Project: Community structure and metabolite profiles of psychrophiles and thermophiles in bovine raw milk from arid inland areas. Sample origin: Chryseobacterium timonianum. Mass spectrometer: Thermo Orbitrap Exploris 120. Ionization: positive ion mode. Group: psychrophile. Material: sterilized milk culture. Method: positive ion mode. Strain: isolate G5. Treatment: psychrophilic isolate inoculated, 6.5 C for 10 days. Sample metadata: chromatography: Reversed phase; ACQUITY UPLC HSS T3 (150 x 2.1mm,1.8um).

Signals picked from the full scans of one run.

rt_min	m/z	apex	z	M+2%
6.46	186.9566	8.5e4	-	-
6.46	127.0392	8.2e4	-	-
6.46	400.7190	7.4e4	-	-
6.46	364.3775	7.5e4	-	-
6.46	150.0268	6.0e4	-	-
6.46	509.2791	6.0e4	-	-
6.46	745.5578	1.4e5	-	-
6.46	287.3143	1.1e5	-	-
6.46	113.0169	1.1e5	-	-
6.46	553.5107	8.7e4	-	-
6.46	321.2425	8.7e4	-	-
6.46	342.3005	7.6e4	-	-
6.46	254.2201	7.1e4	-	-
6.46	223.1697	6.3e4	-	-
6.46	684.2429	6.1e4	-	-
6.46	310.3110	6.0e4	-	-
6.46	671.1778	5.7e4	-	-
6.47	225.2218	3.2e5	-	-
6.47	523.4731	7.5e4	-	-
6.47	769.5574	7.1e4	-	-
6.47	235.2061	3.4e5	-	-
6.47	217.1478	1.5e5	-	-
6.47	475.3463	1.4e5	-	-
6.47	366.1733	1.4e5	-	-
6.47	368.3896	1.3e5	-	-
6.47	350.3425	1.2e5	-	-
6.47	217.1955	1.2e5	-	-
6.47	770.5667	9.8e4	-	-
6.47	244.1910	8.6e4	-	-
6.47	231.1245	8.2e4	-	-
6.47	720.5486	7.2e4	-	-
6.48	325.3219	3.1e5	-	-
6.48	253.2165	3.0e5	-	-
6.48	671.4310	9.7e4	-	-
6.48	356.3526	8.7e4	-	-
6.48	802.6888	1.4e5	-	-
6.48	657.6231	8.4e4	-	-
6.49	368.2593	2.7e5	-	-
6.49	469.3326	1.1e5	-	-
6.49	658.5105	8.7e4	-	-
6.49	496.4213	7.2e4	-	-
6.49	281.2479	5.9e4	-	-
6.49	433.1784	1.8e5	-	-
6.49	408.4207	1.4e5	-	-
6.49	740.5223	1.2e5	-	-
6.50	339.2327	3.6e5	1	-
6.50	478.2366	1.4e5	-	-
6.50	455.1607	1.3e5	-	-
6.50	369.2629	1.1e5	-	-
6.50	450.2052	1.0e5	-	-
6.50	305.2480	9.5e4	-	-
6.50	734.5693	9.3e4	-	-
6.50	385.2193	6.6e4	-	-
6.50	286.3110	3.8e5	-	-
6.50	398.8429	2.2e5	-	-
6.50	742.5832	1.1e5	-	-
6.50	214.2170	1.1e5	-	-
6.50	131.5337	1.0e5	-	-
6.50	367.2850	9.1e4	-	-
6.50	694.5295	9.1e4	-	-
6.50	701.6495	8.9e4	-	-
6.50	584.4738	8.6e4	-	-
6.50	367.7642	7.8e4	-	-
6.50	685.1657	7.3e4	-	-
6.50	487.3612	5.6e4	-	-
6.51	687.5013	2.7e5	-	-
6.51	333.1472	1.3e5	-	-
6.51	683.4916	9.6e4	-	-
6.51	682.5485	8.0e4	-	-
6.51	407.3323	5.9e4	-	-
6.51	665.5210	2.2e5	-	-
6.51	334.3113	1.5e5	-	-
6.51	354.3007	1.2e5	-	-
6.51	356.2226	1.0e5	-	-
6.51	309.2065	8.6e4	-	-
6.51	833.5185	7.5e4	-	-
6.52	441.3739	2.0e5	-	-
6.52	399.8502	1.3e5	-	-
6.52	359.2413	9.7e4	-	-
6.52	600.4700	8.7e4	-	-
6.52	549.4883	8.4e4	-	-
6.52	372.3480	1.8e5	-	-
6.52	394.3297	1.1e5	-	-
6.52	954.5450	1.0e5	-	-
6.52	939.7857	1.0e5	-	-
6.52	349.2740	8.8e4	-	-
6.52	709.5559	7.0e4	-	-
6.53	422.4005	1.4e5	-	-
6.53	815.6419	1.0e5	-	-
6.53	239.1493	1.0e5	-	-
6.53	344.3163	8.5e4	-	-
6.53	298.2746	6.9e4	-	-
6.53	721.5117	9.5e4	-	-
6.53	835.6712	9.0e4	-	-
6.53	597.3943	8.3e4	-	-
6.53	742.5400	7.2e4	-	-
6.54	277.2167	1.5e5	-	-
6.54	768.5549	1.2e5	-	-
6.54	539.1649	9.1e4	-	-
6.54	272.2954	9.0e4	-	-
6.54	283.2637	7.4e4	-	-
6.54	226.9520	7.2e4	-	-
6.54	386.4003	1.2e5	-	-
6.54	480.3096	1.1e5	-	-
6.54	260.2013	9.0e4	-	-
6.54	710.5800	7.6e4	-	-
6.54	385.3491	7.3e4	-	-
6.55	410.3188	2.3e5	-	-
6.55	756.5552	1.6e5	-	-
6.55	423.3631	1.5e5	-	-
6.55	421.2325	1.1e5	-	-
6.55	658.5112	1.1e5	-	-
6.55	398.3868	1.0e5	-	-
6.55	457.3509	7.2e4	-	-
6.55	920.7417	7.1e4	-	-
6.55	138.9955	5.7e4	-	-
6.55	409.3838	1.8e5	-	-
6.55	229.1591	1.7e5	-	-
6.55	615.4913	9.8e4	-	-
6.55	158.9615	8.7e4	-	-
6.55	312.3269	8.2e4	-	-
6.55	301.2166	7.9e4	-	-
6.55	113.0169	7.6e4	-	-
6.55	718.4489	7.3e4	-	-
6.56	447.1003	2.1e5	1	-
6.56	354.4103	2.0e5	-	-
6.56	239.2010	1.9e5	-	-
6.56	325.2169	1.8e5	-	-
6.56	764.5214	1.8e5	-	-
6.56	463.3558	1.2e5	-	-
6.56	401.2184	1.2e5	-	-
6.56	487.0926	1.0e5	-	-
6.56	446.3306	1.0e5	-	-
6.56	950.5742	9.6e4	-	-
6.56	152.9951	9.4e4	-	-
6.56	680.4430	7.9e4	-	-
6.56	458.4007	7.7e4	-	-
6.56	319.2272	1.7e5	-	-
6.56	282.2798	1.4e5	-	-
6.56	362.3060	1.1e5	-	-
6.56	430.0898	1.1e5	-	-
6.57	212.0533	2.0e5	-	-
6.57	209.1540	1.7e5	-	-
6.57	427.3580	9.0e4	-	-
6.57	913.7602	7.3e4	-	-
6.57	396.2907	1.3e5	-	-
6.57	213.1140	9.9e4	-	-
6.58	316.2852	2.1e5	-	-
6.58	306.2798	1.9e5	-	-
6.58	811.6047	1.5e5	-	-
6.58	340.2851	8.9e4	-	-
6.58	628.5003	8.7e4	-	-
6.58	680.5194	7.3e4	-	-
6.58	878.4035	2.9e5	1	-
6.58	486.4313	1.3e5	-	-
6.58	385.7250	1.0e5	-	-
6.58	523.4731	7.3e4	-	-
6.58	411.3231	7.1e4	-	-
6.59	677.5012	9.8e4	-	-
6.59	313.2373	9.6e4	-	-
6.59	401.2893	8.9e4	-	-
6.59	906.4347	8.8e4	-	-
6.59	211.1697	7.1e4	-	-
6.59	295.2272	2.1e5	-	-
6.59	850.2238	1.8e5	-	-
6.59	685.4713	1.2e5	-	-
6.59	224.9889	1.0e5	-	-
6.59	481.5182	7.5e4	-	-
6.59	652.1471	7.0e4	-	-
6.60	275.1987	2.5e5	-	-
6.60	230.2483	9.3e4	-	-
6.60	197.1540	1.5e5	-	-
6.60	912.5617	1.1e5	-	-
6.61	145.9857	1.1e5	-	-
6.61	214.2171	1.1e5	-	-
6.61	137.9877	9.0e4	-	-
6.61	725.5207	9.0e4	-	-
6.61	355.2849	8.9e4	-	-
6.61	349.2740	8.7e4	-	-
6.61	193.1590	1.9e5	-	-
6.61	848.0104	1.4e5	-	-
6.61	164.0790	1.4e5	-	-
6.61	137.1076	9.8e4	-	-
6.61	740.5228	8.5e4	-	-
6.61	778.5627	8.2e4	-	-
6.61	553.5111	7.9e4	-	-
6.62	574.4921	2.1e5	-	-
6.62	305.2481	1.8e5	-	-
6.62	262.1443	2.1e5	-	-
6.62	703.5090	1.4e5	-	-
6.62	572.4381	1.2e5	-	-
6.62	371.3165	8.4e4	-	-
6.62	458.4007	7.0e4	-	-
6.62	475.3270	6.0e4	-	-
6.63	528.4119	1.2e5	-	-
6.63	215.1257	9.1e4	-	-
6.63	394.2049	8.2e4	-	-
6.63	594.6838	7.3e4	-	-
6.63	360.1813	2.0e5	-	-
6.63	484.3852	1.5e5	-	-
6.63	200.2012	1.2e5	-	-
6.63	105.0337	1.2e5	-	-
6.63	350.2694	1.1e5	-	-
6.63	847.6156	8.8e4	-	-
6.64	163.1120	1.7e5	-	-
6.64	257.2674	1.2e5	-	-
6.64	370.3323	1.1e5	-	-
6.65	399.2516	3.7e5	1	-
6.65	258.2432	3.2e5	-	-
6.65	784.5844	1.9e5	-	-
6.65	938.7828	1.7e5	-	-
6.65	392.3144	1.3e5	-	-
6.65	424.3648	1.3e5	-	-
6.65	647.4608	1.1e5	-	-
6.65	787.5381	9.3e4	-	-
6.65	357.2619	1.7e5	-	-
6.65	401.2887	1.6e5	-	-
6.65	954.5429	1.4e5	-	-
6.65	103.9558	1.3e5	-	-
6.65	342.3739	1.2e5	-	-
6.65	595.1357	1.2e5	-	-
6.65	297.0830	1.0e5	-	-
6.65	617.1198	9.7e4	-	-
6.65	394.3538	8.1e4	-	-
6.66	852.6052	2.2e5	-	-
6.66	850.6238	1.7e5	-	-
6.66	396.3329	1.3e5	-	-
6.66	863.6212	1.3e5	-	-
6.66	102.1279	1.2e5	-	-
6.66	445.3136	1.1e5	-	-
6.66	209.1540	1.0e5	-	-
6.66	621.7112	8.3e4	-	-
6.66	372.3478	3.0e5	-	-
6.66	313.2359	2.4e5	-	-
6.66	721.5110	1.7e5	-	-
6.66	850.8230	1.4e5	-	-
6.66	920.7391	1.0e5	-	-
6.67	394.3298	1.9e5	-	-
6.67	372.3113	1.7e5	-	-
6.67	992.4719	1.4e5	-	-
6.67	846.8159	1.1e5	-	-
6.67	781.5622	1.0e5	-	-
6.67	385.2190	9.5e4	-	-
6.67	610.1531	9.4e4	-	-
6.67	729.5715	1.4e5	-	-
6.67	730.5389	1.2e5	-	-
6.68	852.4039	1.7e5	-	-
6.68	382.4414	1.5e5	-	-
6.68	559.5180	1.4e5	-	-
6.68	746.5672	1.3e5	-	-
6.68	445.3682	1.2e5	-	-
6.68	584.4740	1.2e5	-	-
6.68	123.0919	1.1e5	-	-
6.68	316.2851	8.9e4	-	-
6.68	713.2362	1.8e5	1	-
6.68	110.0227	1.1e5	-	-
6.68	879.7459	1.1e5	-	-
6.68	424.4523	1.1e5	-	-
6.68	600.4698	9.6e4	-	-
6.69	712.2355	2.3e5	-	-
6.69	110.5188	1.3e5	-	-
6.69	183.9888	1.1e5	-	-
6.69	423.3627	9.7e4	-	-
6.69	299.3506	9.2e4	-	-
6.69	468.3899	1.4e5	-	-
6.69	577.3357	1.1e5	-	-
6.69	565.5671	9.9e4	-	-
6.70	522.5985	1.1e5	-	-
6.70	757.5575	1.1e5	-	-
6.70	464.3589	1.0e5	-	-
6.70	781.7629	1.6e5	-	-
6.70	411.3629	1.2e5	-	-
6.71	744.5552	3.6e5	-	-
6.71	551.2989	3.2e5	1	-
6.71	863.0220	2.6e5	-	-
6.71	293.2845	2.6e5	-	-
6.71	862.0309	2.4e5	-	-
6.71	810.6011	2.1e5	-	-
6.71	255.2324	1.5e5	-	-
6.71	614.1861	1.4e5	-	-
6.71	654.6053	1.2e5	-	-
6.71	885.7370	9.9e4	-	-
6.71	473.3463	9.9e4	-	-
6.71	738.6245	8.1e4	-	-
6.71	503.3488	2.4e5	-	-
6.71	852.4063	2.2e5	-	-
6.71	781.9644	1.8e5	-	-
6.71	912.5613	1.3e5	-	-
6.71	649.4813	1.2e5	-	-
6.71	385.8352	1.1e5	-	-
6.71	848.2086	9.2e4	-	-
6.72	848.4107	1.3e5	-	-
6.72	101.1959	8.4e4	-	-
6.72	519.1397	3.1e5	-	-
6.72	389.1125	3.1e5	-	-
6.72	480.2727	2.5e5	-	-
6.72	413.3786	1.7e5	-	-
6.72	730.5393	1.6e5	-	-
6.72	334.3111	1.2e5	-	-
6.72	299.0621	1.2e5	-	-
6.72	594.6835	1.2e5	-	-
6.72	890.6932	9.6e4	-	-
6.73	297.0829	3.3e5	-	-
6.73	129.0184	2.2e5	-	-
6.73	667.5110	1.8e5	-	-
6.73	475.3274	1.4e5	-	-
6.73	680.5195	1.2e5	-	-
6.73	282.9109	1.2e5	-	-
6.73	346.7496	9.8e4	-	-
6.73	101.0627	9.2e4	-	-
6.73	404.2647	1.7e5	-	-
6.73	843.6127	1.4e5	-	-
6.73	734.5683	1.1e5	-	-
6.73	392.1890	2.0e5	-	-
6.73	808.5858	1.7e5	-	-
6.73	349.2737	1.5e5	-	-
6.73	701.5087	1.4e5	-	-
6.73	584.4752	1.4e5	-	-
6.73	244.2638	1.4e5	-	-
6.73	358.3688	1.4e5	-	-
6.73	319.2254	1.3e5	-	-
6.73	155.9939	1.3e5	-	-
6.73	239.2374	1.0e5	-	-
6.74	816.6493	2.2e5	-	-
6.74	848.0101	2.1e5	-	-
6.74	764.5211	2.0e5	-	-
6.74	177.1640	1.7e5	-	-
6.74	743.1948	1.6e5	-	-
6.74	847.2188	1.5e5	-	-
6.74	850.0194	1.3e5	-	-
6.74	600.4691	1.1e5	-	-
6.74	364.2042	3.7e5	-	-
6.74	376.3215	2.5e5	-	-
6.74	852.2082	2.4e5	-	-
6.74	847.4193	2.3e5	-	-
6.74	434.3067	1.5e5	-	-
6.74	321.2428	1.4e5	-	-
6.74	199.1809	1.2e5	-	-
6.75	656.6185	2.2e5	-	-
6.75	580.5381	2.0e5	-	-
6.75	520.1404	1.5e5	-	-
6.75	239.1493	1.5e5	-	-
6.75	543.1002	1.4e5	-	-
6.75	393.2412	1.3e5	-	-
6.75	137.9877	1.2e5	-	-
6.75	728.5675	3.2e5	-	-
6.75	719.5415	3.1e5	-	-
6.75	399.3483	2.0e5	-	-
6.75	694.5295	1.9e5	-	-
6.75	704.5211	1.9e5	-	-
6.75	732.5535	1.7e5	-	-
6.75	746.5668	1.7e5	-	-
6.75	711.5227	1.7e5	-	-
6.75	602.5233	1.4e5	-	-
6.75	544.5460	1.3e5	-	-
6.75	685.2437	1.3e5	-	-
6.75	139.9635	1.1e5	-	-
6.75	283.2635	1.0e5	-	-
6.75	541.1215	9.8e4	-	-
6.76	789.6204	3.8e5	-	-
6.76	801.6851	2.7e5	-	-
6.76	546.4889	1.7e5	-	-
6.76	756.5553	1.7e5	-	-
6.76	595.1605	1.5e5	-	-
6.76	359.2412	1.4e5	-	-
6.76	172.9566	2.7e5	-	-
6.76	223.0968	2.1e5	-	-
6.76	851.0200	1.7e5	-	-
6.76	801.6213	1.6e5	-	-
6.76	191.1434	1.5e5	-	-
6.77	787.6697	3.6e5	1	-
6.77	689.4956	3.4e5	-	-
6.77	346.2746	3.0e5	-	-
6.77	783.5726	2.5e5	-	-
6.77	761.5878	2.1e5	1	-
6.77	538.6206	1.8e5	-	-
6.77	556.4427	1.5e5	-	-
6.77	811.6056	1.5e5	-	-
6.77	716.5616	1.1e5	-	-
6.77	657.6226	1.1e5	-	-
6.77	346.1975	3.6e5	-	-
6.77	298.2747	2.9e5	-	-
6.77	509.5858	2.3e5	-	-
6.77	503.2800	2.1e5	-	-
6.77	469.3142	1.9e5	-	-
6.77	305.6217	1.9e5	-	-
6.77	595.1368	1.9e5	-	-
6.77	750.5489	1.8e5	-	-
6.77	371.2222	1.8e5	-	-
6.77	379.0846	1.7e5	-	-
6.77	851.8140	1.7e5	-	-
6.77	217.9901	1.7e5	-	-
6.77	429.3734	1.6e5	-	-
6.77	393.2050	1.4e5	-	-
6.77	651.1462	1.2e5	-	-
6.78	445.1958	3.6e5	2	-
6.78	228.5830	3.3e5	-	-
6.78	190.0502	3.2e5	-	-
6.78	280.2639	3.0e5	-	-
6.78	420.0878	2.9e5	-	-
